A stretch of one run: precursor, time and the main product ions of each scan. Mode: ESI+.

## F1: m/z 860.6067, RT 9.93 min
[184.0727, 100%]
[857.7197, 15%]
[518.4924, 15%]
[519.4990, 7%]
[262.2493, 6%]
[842.5943, 6%]
[250.2518, 5%]
[858.6146, 5%]
[263.2316, 5%]
[263.2558, 4%]
[794.5968, 4%]
[280.2630, 4%]
[500.4783, 4%]
[313.2699, 3%]

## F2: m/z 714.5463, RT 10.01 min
[184.0738, 100%]
[339.2889, 36%]
[262.2523, 28%]
[293.2881, 15%]
[575.5020, 14%]
[313.2564, 12%]
[577.5216, 12%]
[378.2743, 11%]
[367.3107, 11%]
[517.4861, 10%]
[666.4870, 9%]
[285.2255, 8%]
[353.1891, 8%]
[295.2375, 8%]

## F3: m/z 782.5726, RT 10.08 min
[184.0737, 100%]
[389.3042, 10%]
[146.9821, 6%]
[337.2737, 4%]
[782.5729, 4%]
[723.4954, 4%]
[601.5209, 3%]

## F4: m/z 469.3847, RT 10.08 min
[469.3844, 100%]
[333.1541, 8%]
[125.0986, 8%]
[116.0124, 7%]
[203.1010, 7%]
[299.1229, 7%]
[250.2467, 6%]
[165.0581, 6%]
[167.0664, 5%]

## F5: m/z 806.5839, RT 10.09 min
[184.0728, 100%]
[749.5069, 28%]
[625.5130, 25%]
[146.9830, 24%]
[627.5278, 17%]
[751.5297, 14%]
[337.2737, 13%]
[750.5197, 12%]
[626.5142, 10%]
[604.5224, 5%]
[185.0776, 5%]
[804.5942, 5%]
[603.5371, 4%]
[164.9888, 4%]

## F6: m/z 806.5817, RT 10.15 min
[184.0729, 100%]
[146.9818, 36%]
[749.5059, 31%]
[625.5161, 30%]
[750.5202, 10%]
[751.5171, 10%]
[603.5347, 7%]
[804.5651, 6%]
[627.5260, 6%]
[626.5125, 5%]
[337.2705, 5%]
[361.2705, 5%]
[605.5375, 5%]
[185.0750, 4%]

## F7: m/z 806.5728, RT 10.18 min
[184.0721, 100%]
[749.5058, 37%]
[625.5164, 29%]
[146.9815, 22%]
[627.5275, 11%]
[337.2760, 10%]
[626.5223, 9%]
[751.5216, 9%]
[750.5167, 9%]
[603.5323, 6%]
[623.4948, 5%]
[185.0719, 5%]
[361.2696, 5%]
[389.3050, 4%]

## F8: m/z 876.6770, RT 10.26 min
[184.0733, 100%]
[876.6747, 48%]
[817.5912, 31%]
[815.6036, 22%]
[536.4936, 19%]
[264.2672, 15%]
[518.4930, 13%]
[874.6632, 13%]
[808.5848, 12%]
[691.6064, 11%]
[818.6207, 10%]
[819.6314, 9%]
[821.5501, 8%]
[817.6716, 8%]

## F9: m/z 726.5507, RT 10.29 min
[337.2745, 100%]
[339.2896, 70%]
[666.4820, 62%]
[542.4876, 58%]
[184.0711, 51%]
[667.4829, 27%]
[392.2923, 25%]
[543.4951, 24%]
[587.5347, 24%]
[726.5512, 22%]
[589.5514, 19%]
[724.5329, 19%]
[361.2713, 18%]
[338.2829, 17%]

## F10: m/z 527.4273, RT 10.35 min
[527.4321, 100%]
[121.1064, 13%]
[93.0698, 11%]
[283.2592, 11%]
[185.1392, 10%]
[284.2612, 10%]
[137.0112, 9%]
[525.2892, 9%]
[186.0837, 8%]
[184.0730, 8%]
[125.0693, 8%]
[211.0975, 8%]
[135.1134, 7%]
[481.2221, 6%]

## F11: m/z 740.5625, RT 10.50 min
[740.5605, 100%]
[184.0741, 26%]
[683.5012, 10%]
[603.5282, 6%]
[684.5062, 5%]
[146.9810, 4%]
[185.0750, 3%]
[537.5206, 3%]
[559.5008, 2%]
[363.2893, 2%]
[591.8502, 2%]
[639.4745, 2%]
[736.4799, 1%]
[502.3397, 1%]

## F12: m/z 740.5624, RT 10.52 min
[740.5632, 100%]
[184.0719, 19%]
[683.5051, 9%]
[146.9828, 5%]
[537.5201, 4%]
[603.5406, 4%]
[684.5118, 3%]
[185.0758, 3%]
[682.4890, 2%]
[293.2751, 2%]
[685.5165, 2%]
[738.5386, 2%]
[123.0781, 2%]
[656.4158, 2%]

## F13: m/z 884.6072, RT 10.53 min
[884.6025, 100%]
[184.0752, 37%]
[814.5284, 8%]
[283.0096, 7%]
[881.7143, 5%]
[638.4691, 5%]
[175.1157, 5%]
[769.5859, 5%]
[286.0112, 5%]
[523.3055, 4%]
[535.3965, 4%]
[816.5865, 4%]
[478.2888, 4%]

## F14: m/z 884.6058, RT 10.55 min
[884.6026, 100%]
[184.0707, 7%]
[607.5791, 3%]
[816.5944, 2%]
[185.0793, 2%]
[421.1690, 2%]
[674.6745, 2%]
[513.3835, 1%]
[603.5208, 1%]
[343.0860, 1%]
[627.5821, 1%]
[525.3015, 1%]
[882.5739, 1%]

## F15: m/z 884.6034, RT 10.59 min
[884.6042, 100%]
[184.0739, 3%]
[539.2292, 1%]
[761.4591, 1%]
[645.5020, 1%]
[882.7242, 1%]
[621.4719, 1%]
[185.0743, 1%]
[262.1823, 1%]
[822.5889, 1%]
[822.6483, 1%]

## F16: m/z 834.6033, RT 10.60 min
[184.0732, 100%]
[185.0733, 17%]
[834.5969, 14%]
[361.2701, 11%]
[778.5364, 7%]
[774.5724, 7%]
[695.6359, 6%]
[186.1100, 6%]
[159.0993, 6%]
[647.5015, 6%]
[648.5040, 5%]
[387.3064, 5%]
[229.9773, 5%]
[653.5935, 5%]

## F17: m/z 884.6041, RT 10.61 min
[884.6053, 100%]
[184.0720, 7%]
[691.4478, 1%]
[880.7425, 1%]
[546.5311, 1%]
[882.7357, 1%]
[870.3656, 1%]
[246.0564, 1%]
[715.3493, 1%]
[710.4439, 1%]
[277.2202, 1%]
[818.5784, 1%]
[671.9374, 1%]
[826.5275, 1%]

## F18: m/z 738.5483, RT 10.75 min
[738.5453, 100%]
[184.0734, 60%]
[735.5026, 11%]
[736.5101, 10%]
[146.9787, 7%]
[683.4969, 7%]
[185.0741, 6%]
[735.5690, 4%]
[559.5151, 3%]
[445.3791, 3%]
[291.1446, 3%]
[537.5262, 3%]
[431.2889, 3%]
[164.0094, 2%]

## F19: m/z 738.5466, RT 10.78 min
[738.5464, 100%]
[184.0727, 92%]
[735.4980, 19%]
[185.0708, 12%]
[736.5183, 9%]
[581.4339, 9%]
[683.5115, 8%]
[240.2401, 7%]
[186.0818, 6%]
[537.5314, 6%]
[734.5457, 6%]
[291.1211, 6%]
[697.5187, 6%]
[146.9803, 6%]

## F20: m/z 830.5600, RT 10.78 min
[184.0737, 100%]
[647.4968, 13%]
[185.0759, 12%]
[771.4800, 11%]
[125.0014, 9%]
[830.5722, 9%]
[772.5002, 9%]
[787.5485, 7%]
[337.2814, 7%]
[828.6680, 6%]
[135.1138, 5%]
[146.9793, 5%]
[773.5057, 5%]
[591.3463, 5%]

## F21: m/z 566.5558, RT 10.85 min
[264.2682, 100%]
[282.2764, 37%]
[252.2692, 20%]
[310.3172, 18%]
[164.9184, 14%]
[265.2755, 13%]
[236.2380, 11%]
[309.3261, 7%]
[83.0826, 5%]
[284.2916, 5%]
[353.2622, 4%]
[563.5166, 4%]
[371.2257, 4%]
[401.2232, 4%]

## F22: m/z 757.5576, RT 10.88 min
[184.0729, 100%]
[146.9821, 14%]
[339.2862, 11%]
[573.4805, 7%]
[362.2811, 7%]
[757.5532, 6%]
[613.5444, 6%]
[337.2711, 5%]
[614.5602, 5%]
[551.5240, 5%]
[697.4747, 5%]
[754.6279, 4%]
[711.5023, 4%]
[308.2922, 4%]

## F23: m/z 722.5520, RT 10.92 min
[722.5548, 100%]
[184.0728, 35%]
[720.5908, 2%]
[185.0829, 2%]
[666.4838, 2%]
[681.4723, 1%]
[337.2783, 1%]

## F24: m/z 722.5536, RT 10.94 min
[722.5539, 100%]
[184.0734, 31%]
[185.0763, 2%]
[186.0788, 1%]
[422.8690, 1%]

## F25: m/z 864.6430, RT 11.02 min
[540.5342, 100%]
[522.5204, 74%]
[541.5403, 39%]
[523.5313, 20%]
[520.5244, 14%]
[284.2975, 14%]
[541.4943, 10%]
[524.5430, 9%]
[266.2869, 9%]
[264.2755, 9%]
[542.5553, 8%]
[265.2739, 7%]
[255.1671, 7%]
[285.2922, 7%]

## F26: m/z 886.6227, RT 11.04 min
[886.6224, 100%]
[884.6025, 19%]
[184.0724, 12%]
[99.0433, 8%]
[177.1142, 7%]
[768.5977, 7%]
[453.3344, 7%]
[181.0823, 6%]
[546.3975, 6%]
[484.2610, 6%]
[375.2811, 5%]
[746.5515, 5%]
[679.4422, 5%]
[883.6533, 5%]

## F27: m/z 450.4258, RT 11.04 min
[187.0378, 100%]
[368.3505, 20%]
[311.2917, 14%]
[102.0909, 11%]
[312.2929, 7%]
[188.0448, 5%]
[134.0709, 3%]

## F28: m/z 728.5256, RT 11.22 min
[339.2885, 100%]
[184.0730, 60%]
[337.2758, 47%]
[146.9812, 42%]
[728.5155, 34%]
[666.4913, 31%]
[545.4577, 30%]
[392.2926, 24%]
[589.5555, 24%]
[340.2902, 21%]
[341.2896, 19%]
[670.4447, 19%]
[585.5220, 17%]
[523.4732, 17%]

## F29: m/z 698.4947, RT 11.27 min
[184.0724, 100%]
[119.0843, 61%]
[514.4531, 31%]
[522.5278, 25%]
[638.4554, 25%]
[639.4467, 20%]
[264.2625, 20%]
[515.4650, 19%]
[516.4682, 17%]
[339.2853, 11%]
[95.0886, 9%]
[284.2906, 9%]
[337.2678, 9%]
[682.4614, 9%]

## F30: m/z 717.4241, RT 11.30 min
[184.0721, 100%]
[497.2776, 79%]
[498.2731, 13%]
[717.4186, 8%]
[441.2072, 8%]
[499.2781, 7%]
[185.0834, 6%]
[151.1193, 5%]
[181.0559, 4%]
[347.2000, 4%]
[645.5455, 4%]
[459.2376, 4%]
[125.0000, 4%]
[578.5135, 4%]

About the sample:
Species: Homo sapiens
Mass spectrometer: maXis
Preparation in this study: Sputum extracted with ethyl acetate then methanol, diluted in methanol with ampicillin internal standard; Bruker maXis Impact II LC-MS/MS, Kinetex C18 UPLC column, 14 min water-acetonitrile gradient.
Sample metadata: method: Bruker maXis Impact II, C18 reversed-phase LC-MS/MS; material: sputum; extract: ethyl acetate and methanol; clinical group: cystic fibrosis
Project: Longitudinal CF Sputum Samples
Accession: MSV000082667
